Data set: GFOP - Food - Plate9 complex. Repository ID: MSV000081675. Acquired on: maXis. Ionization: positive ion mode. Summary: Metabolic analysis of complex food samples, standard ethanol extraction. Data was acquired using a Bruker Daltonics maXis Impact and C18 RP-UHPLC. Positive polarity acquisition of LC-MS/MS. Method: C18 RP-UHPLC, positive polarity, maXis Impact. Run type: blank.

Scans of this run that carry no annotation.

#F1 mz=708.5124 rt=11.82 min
439.2038 11
495.2683 59
496.2697 23
551.3301 89
552.3358 31
607.3931 100
608.3953 40
609.4004 12
663.4539 89
664.4587 43

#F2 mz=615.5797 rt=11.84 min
615.4843 2
615.5811 100

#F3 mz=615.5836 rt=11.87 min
615.5806 100

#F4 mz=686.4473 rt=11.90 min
87.0454 3
409.2722 3
475.2873 4
481.3094 4
649.4109 4
671.1174 3
671.4590 4
671.7959 3
683.4476 4
686.4481 100

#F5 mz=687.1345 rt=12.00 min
389.2553 4
409.2748 4
409.7648 2
423.2646 2
467.3080 4
496.3380 3
621.4323 3
679.4531 4
685.4379 35
687.1354 100

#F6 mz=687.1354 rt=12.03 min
380.2514 2
389.2525 3
409.2766 2
438.2944 5
447.2933 2
452.2924 2
505.3332 3
679.4610 2
685.4356 28
687.1343 100

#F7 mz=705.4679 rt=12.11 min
417.2480 7
423.2714 8
452.2805 7
475.2859 13
607.3977 10
649.4224 7
687.1422 7
690.1306 7
690.4664 6
705.4669 100

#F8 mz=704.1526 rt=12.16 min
417.2481 42
475.2883 100
481.8218 44
533.3301 44
649.4198 50
690.7986 52

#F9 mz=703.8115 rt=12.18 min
87.0486 68
394.2484 95
417.2456 98
423.2668 97
452.2859 78
475.2873 72
481.3115 100
510.3316 74
591.3897 66

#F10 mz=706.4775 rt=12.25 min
380.2506 6
495.2726 7
505.3385 7
607.3845 5
663.4626 4
679.4590 5
690.1393 5
706.4842 100

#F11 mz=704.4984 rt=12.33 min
371.2410 69
447.2943 91
496.3333 100

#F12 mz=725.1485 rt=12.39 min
200.1219 7
423.2708 6
452.2914 5
510.3318 7
685.4355 23
686.4360 6
706.4849 6
725.1472 100

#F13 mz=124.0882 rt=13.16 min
83.0621 15
107.0609 7
122.0995 8
124.0876 100
